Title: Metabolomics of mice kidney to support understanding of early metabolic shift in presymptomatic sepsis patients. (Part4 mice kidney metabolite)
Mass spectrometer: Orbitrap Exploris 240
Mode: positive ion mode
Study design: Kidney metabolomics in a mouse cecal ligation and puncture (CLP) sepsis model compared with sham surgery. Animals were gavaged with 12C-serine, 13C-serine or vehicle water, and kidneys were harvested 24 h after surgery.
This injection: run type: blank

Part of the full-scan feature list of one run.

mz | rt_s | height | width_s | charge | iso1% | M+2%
268.188 | 455 | 9.1e5 | 3 | - | - | -
236.162 | 455 | 6.1e5 | 3 | - | - | -
203.128 | 457 | 8.3e5 | 3 | - | - | -
216.196 | 457 | 7.4e5 | 3 | - | - | -
483.304 | 457 | 8.4e5 | 3 | - | - | -
181.122 | 457 | 8.1e5 | 3 | - | - | -
439.278 | 457 | 6.1e5 | 3 | - | - | -
527.330 | 458 | 9.0e5 | 3 | - | - | -
505.317 | 458 | 8.0e5 | 3 | - | - | -
246.243 | 459 | 2.0e7 | 3 | 1 | 15 | -
381.254 | 459 | 1.2e6 | 3 | - | - | -
549.343 | 459 | 8.3e5 | 3 | - | - | -
571.357 | 459 | 5.2e5 | 3 | - | - | -
87.044 | 459 | 2.3e6 | 3 | - | - | -
205.143 | 459 | 1.2e6 | 3 | - | - | -
820.054 | 459 | 7.9e5 | 3 | - | - | -
683.545 | 459 | 6.4e5 | 3 | - | - | -
332.161 | 460 | 2.3e6 | 3 | 1 | 20 | -
257.222 | 460 | 1.3e6 | 2 | - | - | -
315.134 | 460 | 7.5e5 | 3 | - | - | -
337.116 | 460 | 7.1e5 | 3 | - | - | -
144.138 | 460 | 6.5e5 | 3 | - | - | -
241.141 | 460 | 5.7e5 | 3 | - | - | -
186.149 | 460 | 5.2e5 | 4 | - | - | -
163.075 | 461 | 7.1e5 | 3 | - | - | -
202.217 | 462 | 5.0e6 | 3 | - | - | -
244.227 | 462 | 3.0e6 | 3 | - | - | -
259.238 | 463 | 1.6e6 | 3 | - | - | -
226.180 | 463 | 1.3e7 | 3 | 1 | 13 | -
262.238 | 463 | 8.3e6 | 3 | - | - | -
244.191 | 463 | 4.7e6 | 3 | - | - | -
266.173 | 463 | 2.3e6 | 3 | - | - | -
529.385 | 463 | 7.4e5 | 2 | - | - | -
495.224 | 464 | 1.3e6 | 3 | - | - | -
378.212 | 464 | 1.2e6 | 3 | - | - | -
228.196 | 465 | 7.3e7 | 3 | 1 | 14 | 1
250.178 | 465 | 2.5e7 | 3 | 1 | 14 | -
282.204 | 465 | 2.3e7 | 3 | 1 | 14 | -
193.159 | 465 | 6.1e6 | 3 | 1 | 12 | -
211.169 | 465 | 6.0e6 | 3 | 1 | 13 | -
175.148 | 465 | 3.8e6 | 3 | 1 | 14 | -
229.180 | 465 | 2.6e6 | 3 | 1 | 15 | -
266.152 | 465 | 2.4e6 | 3 | 1 | 16 | -
298.178 | 465 | 1.6e6 | 3 | - | - | -
243.195 | 465 | 1.4e6 | 3 | - | - | -
202.078 | 465 | 1.4e6 | 40 | - | - | -
177.055 | 465 | 1.1e6 | 2 | - | - | -
242.211 | 465 | 1.1e6 | 3 | - | - | -
109.101 | 465 | 7.4e5 | 5 | - | - | -
227.212 | 465 | 6.8e5 | 3 | - | - | -
95.085 | 465 | 6.3e5 | 6 | - | - | -
810.600 | 465 | 5.9e5 | 3 | - | - | -
255.158 | 467 | 5.1e5 | 7 | - | - | -
87.080 | 468 | 2.4e7 | 9 | - | - | -
346.223 | 469 | 7.4e5 | 3 | - | - | -
223.064 | 469 | 7.6e6 | 3 | - | - | -
72.081 | 469 | 5.3e6 | 11 | - | - | -
263.056 | 469 | 1.7e6 | 3 | - | - | -
224.062 | 469 | 1.1e6 | 3 | - | - | -
225.061 | 469 | 7.2e5 | 3 | - | - | -
448.218 | 470 | 1.6e6 | 3 | - | - | -
260.222 | 470 | 5.3e5 | 3 | - | - | -
215.164 | 470 | 5.2e5 | 5 | - | - | -
391.209 | 470 | 5.1e5 | 5 | - | - | -
265.104 | 471 | 1.1e6 | 3 | - | - | -
170.154 | 471 | 8.0e5 | 3 | - | - | -
237.157 | 471 | 6.5e5 | 3 | - | - | -
308.171 | 471 | 6.1e5 | 4 | - | - | -
158.154 | 471 | 4.9e6 | 3 | 1 | 10 | -
317.243 | 471 | 6.2e5 | 3 | - | - | -
81.070 | 471 | 5.1e5 | 4 | - | - | -
327.008 | 473 | 1.7e7 | 3 | 1 | 10 | 99
251.000 | 473 | 5.5e6 | 3 | 1 | 7 | 63
331.002 | 473 | 5.3e6 | 3 | 1 | 11 | 10
174.992 | 473 | 1.4e6 | 3 | - | - | -
350.987 | 473 | 7.7e5 | 3 | - | - | -
348.990 | 473 | 6.9e5 | 3 | - | - | -
254.994 | 473 | 6.4e5 | 3 | - | - | -
87.080 | 473 | 2.8e7 | 5 | - | - | -
534.255 | 473 | 9.5e5 | 3 | - | - | -
73.065 | 474 | 8.5e6 | 57 | - | - | -
202.180 | 476 | 5.2e6 | 3 | 1 | 12 | -
224.162 | 476 | 1.1e6 | 3 | - | - | -
620.292 | 477 | 9.1e5 | 3 | - | - | -
338.342 | 478 | 1.0e7 | 19 | 1 | 25 | 3
317.172 | 478 | 4.3e6 | 3 | 1 | 18 | -
277.180 | 478 | 4.2e6 | 3 | 1 | 17 | -
165.055 | 478 | 4.0e6 | 3 | - | - | -
161.096 | 478 | 3.4e6 | 3 | 1 | 12 | -
183.065 | 478 | 2.2e6 | 3 | - | - | -
203.107 | 478 | 1.9e6 | 3 | - | - | -
221.117 | 478 | 1.8e6 | 3 | - | - | -
225.149 | 478 | 1.4e6 | 3 | - | - | -
239.128 | 478 | 9.2e5 | 3 | - | - | -
238.144 | 478 | 8.9e5 | 3 | - | - | -
294.206 | 478 | 6.6e5 | 3 | - | - | -
333.146 | 478 | 6.5e5 | 3 | - | - | -
299.162 | 478 | 5.6e5 | 3 | - | - | -
87.080 | 479 | 2.9e7 | 9 | - | - | -
83.085 | 479 | 5.8e6 | 3 | 1 | 6 | -
